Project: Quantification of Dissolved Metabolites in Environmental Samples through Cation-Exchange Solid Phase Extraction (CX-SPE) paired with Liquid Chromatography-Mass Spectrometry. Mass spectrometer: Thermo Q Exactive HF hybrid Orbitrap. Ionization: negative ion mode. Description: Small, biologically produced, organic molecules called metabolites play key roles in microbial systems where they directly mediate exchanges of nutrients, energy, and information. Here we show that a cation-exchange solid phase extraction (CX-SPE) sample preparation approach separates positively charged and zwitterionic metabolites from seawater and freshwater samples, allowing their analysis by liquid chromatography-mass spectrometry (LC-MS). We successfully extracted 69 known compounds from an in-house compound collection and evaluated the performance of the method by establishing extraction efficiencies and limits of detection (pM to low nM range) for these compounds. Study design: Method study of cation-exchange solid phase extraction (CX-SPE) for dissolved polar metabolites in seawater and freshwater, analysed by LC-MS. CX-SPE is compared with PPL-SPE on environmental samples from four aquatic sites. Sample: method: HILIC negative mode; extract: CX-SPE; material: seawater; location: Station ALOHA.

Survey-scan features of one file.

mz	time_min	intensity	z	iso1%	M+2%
310.131	7.17	4.6e4	-	-	-
242.104	7.17	4.4e4	-	-	-
419.187	7.17	4.2e4	-	-	-
73.028	7.20	1.8e5	-	-	-
61.017	7.20	1.3e5	-	-	-
166.018	7.20	7.3e4	-	-	-
167.053	7.21	1.8e5	-	-	-
242.013	7.21	8.2e4	-	-	-
204.487	7.21	5.0e4	-	-	-
208.043	7.21	4.9e4	-	-	-
184.109	7.23	9.5e4	-	-	-
203.991	7.24	9.1e4	-	-	-
171.947	7.24	8.0e4	-	-	-
114.019	7.26	2.9e5	-	-	-
122.035	7.26	8.1e4	-	-	-
195.495	7.26	7.9e4	-	-	-
160.051	7.26	6.1e4	-	-	-
226.010	7.29	4.9e4	-	-	-
160.018	7.29	4.5e4	-	-	-
225.077	7.29	4.3e4	-	-	-
189.491	7.31	5.5e4	-	-	-
110.939	7.31	5.3e4	-	-	-
254.013	7.31	4.3e4	-	-	-
131.035	7.34	2.7e5	-	-	-
133.051	7.34	2.1e5	-	-	-
66.009	7.34	8.8e4	-	-	-
98.035	7.34	5.2e4	-	-	-
157.086	7.34	4.9e4	-	-	-
108.039	7.34	4.2e4	-	-	-
130.087	7.35	2.5e5	-	-	-
124.991	7.35	1.5e5	-	-	-
255.026	7.35	1.3e5	-	-	-
155.988	7.35	4.8e4	-	-	-
131.084	7.37	2.0e5	-	-	-
61.115	7.38	1.5e5	-	-	-
250.145	7.38	4.4e4	-	-	-
165.981	7.40	6.4e4	-	-	-
243.088	7.40	5.6e4	-	-	-
149.060	7.41	2.3e5	1	15	-
168.058	7.41	1.5e5	-	-	-
103.039	7.41	1.1e5	-	-	-
61.027	7.41	7.3e4	-	-	-
125.899	7.43	6.5e4	-	-	-
165.030	7.43	4.4e4	-	-	-
144.029	7.45	5.6e4	-	-	-
170.082	7.45	4.9e4	-	-	-
144.066	7.46	1.1e5	-	-	-
212.131	7.46	5.9e4	-	-	-
146.045	7.46	5.0e4	-	-	-
191.997	7.46	4.4e4	-	-	-
61.026	7.49	4.9e4	-	-	-
114.935	7.51	2.6e5	-	-	-
152.002	7.51	1.3e5	-	-	-
130.050	7.52	8.2e4	-	-	-
61.017	7.54	7.4e4	-	-	-
167.053	7.57	1.3e5	-	-	-
122.035	7.57	9.3e4	-	-	-
112.039	7.57	5.3e4	-	-	-
227.148	7.57	5.1e4	-	-	-
194.502	7.58	4.3e4	-	-	-
93.034	7.60	3.3e5	1	8	-
178.997	7.60	6.2e4	-	-	-
93.972	7.64	1.3e5	-	-	-
184.001	7.67	1.1e5	-	-	-
173.990	7.67	6.2e4	-	-	-
167.053	7.69	1.5e5	-	-	-
281.249	7.69	1.0e5	-	-	-
183.052	7.69	9.7e4	-	-	-
155.984	7.69	9.0e4	-	-	-
168.992	7.69	6.6e4	-	-	-
384.080	7.69	5.0e4	-	-	-
194.013	7.72	1.7e5	-	-	-
194.973	7.72	9.5e4	-	-	-
122.085	7.72	4.5e4	-	-	-
89.013	7.74	9.4e4	-	-	-
61.017	7.74	7.8e4	-	-	-
228.089	7.74	6.0e4	-	-	-
237.090	7.74	5.1e4	-	-	-
158.046	7.74	4.3e4	-	-	-
61.027	7.75	6.6e4	-	-	-
84.019	7.79	7.7e4	-	-	-
123.067	7.79	7.4e4	-	-	-
184.086	7.79	6.4e4	-	-	-
201.089	7.79	4.7e4	-	-	-
214.081	7.80	2.1e5	-	-	-
339.905	7.80	7.6e4	-	-	-
190.991	7.80	5.5e4	-	-	-
109.991	7.80	4.8e4	-	-	-
122.967	7.82	1.8e5	-	-	-
141.001	7.82	1.2e5	-	-	-
221.082	7.82	5.7e4	-	-	-
419.187	7.82	4.5e4	-	-	-
154.025	7.82	4.4e4	-	-	-
61.115	7.83	1.3e5	-	-	-
139.998	7.83	5.7e4	-	-	-
132.029	7.83	5.7e4	-	-	-
178.001	7.83	5.0e4	-	-	-
209.934	7.83	4.9e4	-	-	-
162.030	7.83	4.3e4	-	-	-
288.059	7.85	7.3e4	-	-	-
90.009	7.86	1.3e5	-	-	-
160.497	7.86	5.7e4	-	-	-
227.143	7.86	5.7e4	-	-	-
151.062	7.86	4.2e4	-	-	-
79.956	7.89	3.0e5	-	-	-
119.975	7.89	7.5e4	-	-	-
76.003	7.89	4.6e4	-	-	-
227.057	7.89	4.4e4	-	-	-
331.029	7.91	6.6e4	-	-	-
139.982	7.91	4.8e4	-	-	-
76.987	7.94	6.5e4	-	-	-
133.040	7.96	8.2e4	-	-	-
199.073	7.96	5.1e4	-	-	-
199.062	7.96	4.6e4	-	-	-
89.023	7.97	1.3e5	-	-	-
156.056	7.97	5.2e4	-	-	-
212.877	7.97	5.1e4	-	-	-
215.056	7.97	4.3e4	-	-	-
200.986	7.99	2.2e5	-	-	-
160.018	7.99	5.9e4	-	-	-
141.961	7.99	5.2e4	-	-	-
98.955	8.01	5.7e4	-	-	-
66.009	8.02	1.7e5	-	-	-
108.056	8.02	1.2e5	-	-	-
67.029	8.02	9.4e4	-	-	-
110.043	8.02	6.1e4	-	-	-
164.082	8.02	6.0e4	-	-	-
165.010	8.02	5.4e4	-	-	-
148.062	8.02	5.2e4	-	-	-
104.024	8.02	5.1e4	-	-	-
102.019	8.02	5.1e4	-	-	-
136.051	8.04	2.7e5	-	-	-
167.053	8.04	1.7e5	-	-	-
61.017	8.04	1.3e5	-	-	-
256.029	8.04	1.3e5	-	-	-
227.997	8.04	1.1e5	-	-	-
307.029	8.04	5.1e4	-	-	-
131.035	8.05	3.0e5	-	-	-
118.040	8.05	2.8e5	-	-	-
162.067	8.05	1.6e5	-	-	-
140.071	8.05	1.5e5	-	-	-
183.067	8.05	7.9e4	-	-	-
107.037	8.05	6.7e4	-	-	-
61.027	8.05	5.8e4	-	-	-
203.093	8.07	6.0e4	-	-	-
228.070	8.07	4.7e4	-	-	-
78.966	8.10	2.5e5	-	-	-
212.133	8.10	7.8e4	-	-	-
61.004	8.10	5.2e4	-	-	-
61.004	8.10	4.4e4	-	-	-
146.965	8.12	9.8e4	-	-	-
200.094	8.12	7.5e4	-	-	-
188.057	8.12	5.2e4	-	-	-
207.050	8.12	5.1e4	-	-	-
122.071	8.12	4.3e4	-	-	-
122.035	8.15	3.2e5	-	-	-
65.997	8.15	2.4e5	-	-	-
66.009	8.15	2.3e5	-	-	-
108.019	8.15	1.7e5	-	-	-
177.078	8.15	1.5e5	-	-	-
135.067	8.15	1.5e5	-	-	-
149.046	8.15	1.5e5	-	-	-
134.071	8.15	1.3e5	-	-	-
125.035	8.15	1.3e5	-	-	-
152.046	8.15	9.6e4	-	-	-
160.051	8.15	9.5e4	-	-	-
76.987	8.15	9.3e4	-	-	-
69.008	8.15	9.2e4	-	-	-
162.078	8.15	9.1e4	-	-	-
174.078	8.15	8.8e4	-	-	-
216.089	8.15	7.9e4	-	-	-
123.067	8.15	7.7e4	-	-	-
139.051	8.15	7.2e4	-	-	-
135.056	8.15	7.1e4	-	-	-
160.062	8.15	7.1e4	-	-	-
174.067	8.15	6.9e4	-	-	-
137.046	8.15	6.9e4	-	-	-
200.057	8.15	5.9e4	-	-	-
151.062	8.15	5.7e4	-	-	-
92.032	8.15	5.3e4	-	-	-
164.065	8.15	5.1e4	-	-	-
150.030	8.15	4.9e4	-	-	-
120.019	8.15	4.5e4	-	-	-
230.105	8.15	4.5e4	-	-	-
84.027	8.15	4.5e4	-	-	-
193.073	8.15	4.4e4	-	-	-
158.072	8.15	4.2e4	-	-	-
202.991	8.16	2.2e5	-	-	-
214.081	8.16	2.1e5	-	-	-
227.093	8.18	9.7e4	-	-	-
79.956	8.19	2.5e5	-	-	-
179.056	8.21	5.7e4	-	-	-
203.493	8.21	4.5e4	-	-	-
137.035	8.22	3.3e5	-	-	-
93.045	8.22	2.3e5	-	-	-
201.113	8.22	1.5e5	-	-	-
189.983	8.22	1.1e5	-	-	-
100.052	8.22	7.3e4	-	-	-
61.027	8.22	7.3e4	-	-	-
95.984	8.22	4.9e4	-	-	-
305.013	8.24	7.1e4	-	-	-
244.029	8.24	5.3e4	-	-	-
114.935	8.26	2.2e5	-	-	-
190.002	8.26	1.0e5	-	-	-
167.053	8.30	1.3e5	-	-	-
136.040	8.30	4.2e4	-	-	-
61.115	8.32	1.3e5	-	-	-
141.001	8.33	1.3e5	-	-	-
119.061	8.33	7.8e4	-	-	-
61.036	8.33	6.7e4	-	-	-
158.046	8.33	5.9e4	-	-	-
227.146	8.33	4.9e4	-	-	-
165.894	8.35	6.9e4	-	-	-
169.849	8.35	5.7e4	-	-	-
180.827	8.35	4.9e4	-	-	-
255.882	8.35	4.5e4	-	-	-
330.862	8.36	1.7e5	-	-	-
182.825	8.36	7.5e4	-	-	-
212.017	8.36	6.9e4	-	-	-
163.896	8.36	5.8e4	-	-	-
156.056	8.36	4.8e4	-	-	-
222.765	8.36	4.6e4	-	-	-
332.860	8.38	1.8e5	-	-	-
290.007	8.38	9.4e4	-	-	-
292.005	8.38	7.3e4	-	-	-
303.887	8.38	6.7e4	-	-	-
301.889	8.38	5.7e4	-	-	-
234.042	8.38	5.3e4	-	-	-
166.014	8.38	5.0e4	-	-	-
94.962	8.38	4.8e4	-	-	-
94.996	8.43	4.7e4	-	-	-
256.087	8.44	3.1e5	-	-	-
167.053	8.44	1.3e5	-	-	-
221.045	8.44	4.4e4	-	-	-
124.121	8.46	1.6e5	-	-	-
134.864	8.47	1.2e5	-	-	-
134.071	8.47	8.9e4	-	-	-
138.066	8.49	1.7e5	-	-	-
152.035	8.49	1.0e5	-	-	-
140.046	8.49	5.0e4	-	-	-
250.037	8.50	2.8e5	-	-	-
330.992	8.50	2.0e5	-	-	-
167.053	8.50	1.9e5	-	-	-
61.003	8.50	1.2e5	-	-	-
108.044	8.50	7.5e4	-	-	-
157.086	8.50	5.2e4	-	-	-
136.051	8.52	2.7e5	-	-	-
175.986	8.52	8.5e4	-	-	-
116.024	8.52	7.6e4	-	-	-
165.078	8.52	6.9e4	-	-	-
138.030	8.52	5.8e4	-	-	-
98.035	8.52	5.4e4	-	-	-
160.062	8.52	5.4e4	-	-	-
153.030	8.52	4.4e4	-	-	-
158.072	8.52	4.3e4	-	-	-
133.051	8.54	2.2e5	-	-	-
91.021	8.54	1.3e5	-	-	-
149.046	8.54	1.0e5	-	-	-
164.992	8.54	6.3e4	-	-	-
84.019	8.54	5.3e4	-	-	-
146.045	8.54	5.1e4	-	-	-
228.932	8.54	5.1e4	-	-	-
164.082	8.54	5.1e4	-	-	-
136.936	8.54	4.9e4	-	-	-
133.059	8.54	4.9e4	-	-	-
124.121	8.55	3.1e5	-	-	-
125.899	8.55	6.4e4	-	-	-
227.141	8.55	4.7e4	-	-	-
158.126	8.55	4.3e4	-	-	-
66.009	8.57	2.0e5	-	-	-
122.035	8.57	1.8e5	-	-	-
108.019	8.57	1.1e5	-	-	-
69.008	8.57	7.9e4	-	-	-
227.997	8.61	5.5e4	-	-	-
234.922	8.61	4.3e4	-	-	-
114.935	8.63	1.9e5	-	-	-
61.027	8.66	6.8e4	-	-	-
366.036	8.66	4.4e4	-	-	-
151.025	8.68	8.8e4	-	-	-
133.065	8.68	4.6e4	-	-	-
167.001	8.69	1.2e5	-	-	-
292.892	8.69	5.3e4	-	-	-
166.014	8.69	5.0e4	-	-	-
101.035	8.69	4.5e4	-	-	-
200.986	8.71	1.1e5	-	-	-
167.977	8.71	7.7e4	-	-	-
179.997	8.71	5.5e4	-	-	-
256.029	8.71	5.3e4	-	-	-
166.984	8.71	4.5e4	-	-	-
207.066	8.72	1.0e5	-	-	-
202.499	8.74	5.9e4	-	-	-
227.143	8.74	5.5e4	-	-	-
153.039	8.75	3.2e5	-	-	-
163.076	8.75	5.9e4	-	-	-
94.997	8.75	5.2e4	-	-	-
183.992	8.77	1.6e5	-	-	-
224.020	8.77	8.2e4	-	-	-
260.052	8.77	4.6e4	-	-	-
116.034	8.79	2.1e5	-	-	-
105.018	8.79	1.2e5	-	-	-
162.959	8.80	8.8e4	-	-	-
210.041	8.80	6.6e4	-	-	-
124.051	8.82	1.8e5	-	-	-
111.019	8.82	1.3e5	-	-	-
305.049	8.82	1.3e5	-	-	-
61.115	8.82	1.2e5	-	-	-
125.899	8.82	8.4e4	-	-	-
69.008	8.82	7.7e4	-	-	-
188.057	8.82	5.2e4	-	-	-
61.115	8.83	1.2e5	-	-	-
235.061	8.83	5.9e4	-	-	-
229.072	8.83	5.2e4	-	-	-
217.108	8.86	9.9e4	-	-	-
255.067	8.86	5.9e4	-	-	-
134.972	8.88	6.4e4	-	-	-
61.004	8.88	6.4e4	-	-	-
221.046	8.88	5.4e4	-	-	-
138.985	8.89	6.9e4	-	-	-
311.953	8.89	6.2e4	-	-	-
349.075	8.89	5.9e4	-	-	-
159.968	8.91	1.0e5	-	-	-
222.964	8.91	6.6e4	-	-	-
127.029	8.91	6.4e4	-	-	-
113.060	8.93	6.7e4	-	-	-
119.034	8.93	5.0e4	-	-	-
78.973	8.94	4.6e4	-	-	-
79.956	8.96	2.9e5	-	-	-
167.053	8.96	1.4e5	-	-	-
61.017	8.97	1.5e5	-	-	-
180.066	8.99	7.3e4	-	-	-
228.070	8.99	5.3e4	-	-	-
122.035	9.00	2.0e5	-	-	-
127.076	9.00	1.2e5	-	-	-
149.045	9.00	1.1e5	-	-	-
210.078	9.00	9.2e4	-	-	-
89.013	9.00	9.0e4	-	-	-
312.012	9.00	9.0e4	-	-	-
158.072	9.00	7.8e4	-	-	-
156.056	9.00	7.3e4	-	-	-
269.046	9.00	6.0e4	-	-	-
188.057	9.00	5.2e4	-	-	-
377.984	9.00	4.6e4	-	-	-
148.062	9.00	4.6e4	-	-	-
182.046	9.00	4.3e4	-	-	-
123.970	9.02	4.5e4	-	-	-
188.094	9.02	4.2e4	-	-	-
207.050	9.03	4.6e4	-	-	-
174.067	9.07	4.9e4	-	-	-
176.997	9.08	3.1e5	-	-	-
61.001	9.08	2.0e5	-	-	-
132.029	9.08	1.5e5	-	-	-
230.013	9.08	8.5e4	-	-	-
124.001	9.08	5.7e4	-	-	-
94.962	9.08	4.6e4	-	-	-
212.018	9.10	7.0e4	-	-	-
114.935	9.11	1.8e5	-	-	-
124.051	9.14	1.9e5	-	-	-
122.035	9.14	1.7e5	-	-	-
108.019	9.14	1.3e5	-	-	-
135.067	9.14	8.8e4	-	-	-
76.987	9.14	6.7e4	-	-	-
224.093	9.16	4.6e4	-	-	-
61.996	9.19	3.0e5	-	-	-
95.984	9.21	4.4e4	-	-	-
297.154	9.21	4.4e4	-	-	-
141.001	9.22	1.2e5	-	-	-
188.101	9.22	6.0e4	-	-	-
162.030	9.22	4.7e4	-	-	-
264.006	9.22	4.5e4	-	-	-
136.862	9.22	4.5e4	-	-	-
214.081	9.24	2.2e5	-	-	-
92.927	9.24	1.5e5	-	-	-
78.973	9.24	4.8e4	-	-	-
93.044	9.25	1.7e5	-	-	-
169.834	9.25	1.5e5	-	-	-
94.924	9.25	1.1e5	-	-	-
268.902	9.25	8.7e4	-	-	-
74.961	9.25	8.6e4	-	-	-
69.008	9.25	7.4e4	-	-	-
104.024	9.25	4.9e4	-	-	-
76.003	9.25	4.5e4	-	-	-
196.065	9.27	2.6e5	-	-	-
98.966	9.27	1.8e5	-	-	-
134.894	9.27	1.6e5	-	-	-
132.867	9.27	1.6e5	-	-	-
167.836	9.27	1.0e5	-	-	-
116.024	9.27	8.6e4	-	-	-
293.013	9.27	8.1e4	-	-	-
171.831	9.27	8.0e4	-	-	-
171.102	9.27	5.9e4	-	-	-
211.931	9.27	5.6e4	-	-	-
140.046	9.27	5.0e4	-	-	-
149.986	9.27	4.6e4	-	-	-
288.910	9.28	2.9e5	-	-	-
224.013	9.28	2.3e5	-	-	-
209.934	9.28	1.8e5	-	-	-
287.912	9.28	1.5e5	-	-	-
90.009	9.28	1.4e5	-	-	-
134.864	9.28	1.0e5	-	-	-
226.010	9.28	9.2e4	-	-	-
